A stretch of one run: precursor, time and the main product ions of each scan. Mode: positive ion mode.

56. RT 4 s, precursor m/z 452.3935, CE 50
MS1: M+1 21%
Mz = 89.0597 | h = 100; Mz = 105.0261 | h = 63; Mz = 148.9362 | h = 59; Mz = 152.8170 | h = 46

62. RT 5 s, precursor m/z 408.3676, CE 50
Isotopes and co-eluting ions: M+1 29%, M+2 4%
Mz = 58.8384 | h = 84; Mz = 89.6658 | h = 82; Mz = 196.6106 | h = 100

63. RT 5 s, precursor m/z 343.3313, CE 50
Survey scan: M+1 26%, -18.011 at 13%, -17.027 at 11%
Mz = 64.1474 | h = 89; Mz = 92.0835 | h = 100; Mz = 100.5401 | h = 79; Mz = 150.2008 | h = 82; Mz = 151.6813 | h = 83

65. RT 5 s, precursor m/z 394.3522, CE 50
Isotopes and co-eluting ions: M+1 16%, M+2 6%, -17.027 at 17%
Mz = 67.1062 | h = 40; Mz = 69.3869 | h = 35; Mz = 74.3708 | h = 43; Mz = 89.0599 | h = 39; Mz = 124.6419 | h = 34; Mz = 162.5249 | h = 40; Mz = 346.5538 | h = 35; Mz = 394.3495 | h = 100

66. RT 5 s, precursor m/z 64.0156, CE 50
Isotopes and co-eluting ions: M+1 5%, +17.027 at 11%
Mz = 47.8629 | h = 100

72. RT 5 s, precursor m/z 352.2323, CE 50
Mz = 50.2879 | h = 100; Mz = 103.6007 | h = 92; Mz = 300.6953 | h = 97

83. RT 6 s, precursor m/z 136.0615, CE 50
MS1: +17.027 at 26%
Mz = 136.0615 | h = 100

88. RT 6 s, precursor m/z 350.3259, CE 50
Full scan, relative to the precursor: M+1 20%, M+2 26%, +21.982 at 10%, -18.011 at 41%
Mz = 70.1551 | h = 100; Mz = 175.7832 | h = 95

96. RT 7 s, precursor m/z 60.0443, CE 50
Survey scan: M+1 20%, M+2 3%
Mz = 42.0338 | h = 1; Mz = 43.0178 | h = 36; Mz = 60.0443 | h = 100

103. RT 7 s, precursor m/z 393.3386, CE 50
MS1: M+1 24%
Mz = 59.4565 | h = 9; Mz = 103.4363 | h = 8; Mz = 157.5527 | h = 8; Mz = 189.6492 | h = 11; Mz = 250.1604 | h = 13; Mz = 251.1679 | h = 22; Mz = 262.4985 | h = 9; Mz = 322.2524 | h = 100

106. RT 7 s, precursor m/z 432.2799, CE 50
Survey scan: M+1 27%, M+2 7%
Mz = 86.2212 | h = 93; Mz = 90.1839 | h = 91; Mz = 97.1220 | h = 96; Mz = 141.4071 | h = 99; Mz = 163.6208 | h = 100; Mz = 282.8379 | h = 96; Mz = 331.0020 | h = 98

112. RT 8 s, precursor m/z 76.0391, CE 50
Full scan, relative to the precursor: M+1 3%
Mz = 50.2668 | h = 100; Mz = 76.0391 | h = 98

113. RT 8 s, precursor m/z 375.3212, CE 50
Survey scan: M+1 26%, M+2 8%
Mz = 55.8608 | h = 95; Mz = 78.6956 | h = 90; Mz = 85.5800 | h = 85; Mz = 120.7391 | h = 84; Mz = 222.9188 | h = 100; Mz = 287.0172 | h = 98

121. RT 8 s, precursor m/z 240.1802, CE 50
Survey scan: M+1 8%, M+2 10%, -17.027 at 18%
Mz = 54.6204 | h = 94; Mz = 62.9992 | h = 87; Mz = 107.4287 | h = 91; Mz = 114.7620 | h = 93; Mz = 139.6355 | h = 91; Mz = 146.1339 | h = 86; Mz = 157.7040 | h = 100; Mz = 178.4584 | h = 94; Mz = 184.9384 | h = 90

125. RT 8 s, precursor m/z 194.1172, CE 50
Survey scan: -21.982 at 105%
Mz = 58.0649 | h = 35; Mz = 107.0487 | h = 25; Mz = 112.8988 | h = 14; Mz = 135.0438 | h = 100; Mz = 194.1171 | h = 92

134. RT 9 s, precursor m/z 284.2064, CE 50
Mz = 57.0490 | h = 87; Mz = 93.7578 | h = 100; Mz = 105.3229 | h = 88; Mz = 143.4154 | h = 87; Mz = 150.7120 | h = 87; Mz = 178.2978 | h = 94; Mz = 179.3671 | h = 85; Mz = 186.6125 | h = 83; Mz = 261.0247 | h = 82; Mz = 262.4396 | h = 95

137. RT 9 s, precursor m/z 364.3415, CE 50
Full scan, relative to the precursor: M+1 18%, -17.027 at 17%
Mz = 116.6721 | h = 73; Mz = 173.5880 | h = 76; Mz = 222.1301 | h = 72; Mz = 228.4224 | h = 100

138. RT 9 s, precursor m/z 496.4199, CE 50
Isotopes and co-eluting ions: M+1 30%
Mz = 71.1018 | h = 93; Mz = 76.9268 | h = 96; Mz = 89.0596 | h = 100; Mz = 151.8806 | h = 99

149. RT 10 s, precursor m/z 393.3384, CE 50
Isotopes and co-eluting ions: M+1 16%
Mz = 50.7792 | h = 32; Mz = 87.6097 | h = 30; Mz = 89.0597 | h = 34; Mz = 225.5705 | h = 28; Mz = 323.2558 | h = 100

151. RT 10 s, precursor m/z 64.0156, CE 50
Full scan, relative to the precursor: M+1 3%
Mz = 43.0378 | h = 100; Mz = 46.0087 | h = 94

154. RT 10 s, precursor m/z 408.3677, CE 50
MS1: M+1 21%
Mz = 106.0862 | h = 80; Mz = 129.6098 | h = 100; Mz = 381.2755 | h = 95

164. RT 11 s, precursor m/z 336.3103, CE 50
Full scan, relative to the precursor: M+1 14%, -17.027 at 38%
Mz = 50.6952 | h = 76; Mz = 54.7522 | h = 81; Mz = 65.2768 | h = 85; Mz = 69.0096 | h = 81; Mz = 93.4503 | h = 98; Mz = 98.4775 | h = 92; Mz = 124.3986 | h = 78; Mz = 219.0288 | h = 100; Mz = 321.0447 | h = 76

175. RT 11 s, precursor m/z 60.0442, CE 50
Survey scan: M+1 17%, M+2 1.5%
Mz = 42.0338 | h = 1; Mz = 43.0178 | h = 34; Mz = 60.0443 | h = 100

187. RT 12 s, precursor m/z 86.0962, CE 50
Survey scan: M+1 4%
Mz = 68.2485 | h = 42; Mz = 86.0961 | h = 100

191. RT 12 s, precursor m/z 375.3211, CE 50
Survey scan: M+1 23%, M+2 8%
Mz = 56.6361 | h = 92; Mz = 76.5148 | h = 90; Mz = 79.1072 | h = 85; Mz = 84.7768 | h = 92; Mz = 118.5215 | h = 91; Mz = 197.1824 | h = 94; Mz = 332.7105 | h = 100

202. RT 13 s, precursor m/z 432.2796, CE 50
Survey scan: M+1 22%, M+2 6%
Mz = 87.8734 | h = 87; Mz = 159.2003 | h = 100; Mz = 184.1558 | h = 80; Mz = 209.8787 | h = 97

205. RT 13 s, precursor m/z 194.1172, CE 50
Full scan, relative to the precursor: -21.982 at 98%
Mz = 58.0652 | h = 34; Mz = 98.0626 | h = 14; Mz = 107.0493 | h = 31; Mz = 135.0439 | h = 100; Mz = 194.1169 | h = 84

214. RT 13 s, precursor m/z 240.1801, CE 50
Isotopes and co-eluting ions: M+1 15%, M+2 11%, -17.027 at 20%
Mz = 59.3165 | h = 100; Mz = 65.7191 | h = 88; Mz = 67.6511 | h = 99; Mz = 71.9725 | h = 86; Mz = 80.2277 | h = 88; Mz = 159.0856 | h = 95; Mz = 226.2145 | h = 95

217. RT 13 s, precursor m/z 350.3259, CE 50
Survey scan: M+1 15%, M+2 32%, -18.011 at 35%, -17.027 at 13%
Mz = 66.8378 | h = 91; Mz = 70.8763 | h = 74; Mz = 73.5641 | h = 83; Mz = 74.3226 | h = 88; Mz = 106.4635 | h = 77; Mz = 110.2035 | h = 84; Mz = 131.6014 | h = 81; Mz = 205.7741 | h = 87; Mz = 223.6067 | h = 85; Mz = 236.8203 | h = 100

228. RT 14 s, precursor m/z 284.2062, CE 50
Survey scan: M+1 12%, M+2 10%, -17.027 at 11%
Mz = 55.9272 | h = 88; Mz = 109.0681 | h = 86; Mz = 133.1547 | h = 100; Mz = 203.2190 | h = 90

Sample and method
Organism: Homo sapiens (uninfected)
MS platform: Thermo Orbitrap Exploris 240
Material: red blood cells
Dose: 41 µM
Time: 8 h
Health: uninfected
Sample: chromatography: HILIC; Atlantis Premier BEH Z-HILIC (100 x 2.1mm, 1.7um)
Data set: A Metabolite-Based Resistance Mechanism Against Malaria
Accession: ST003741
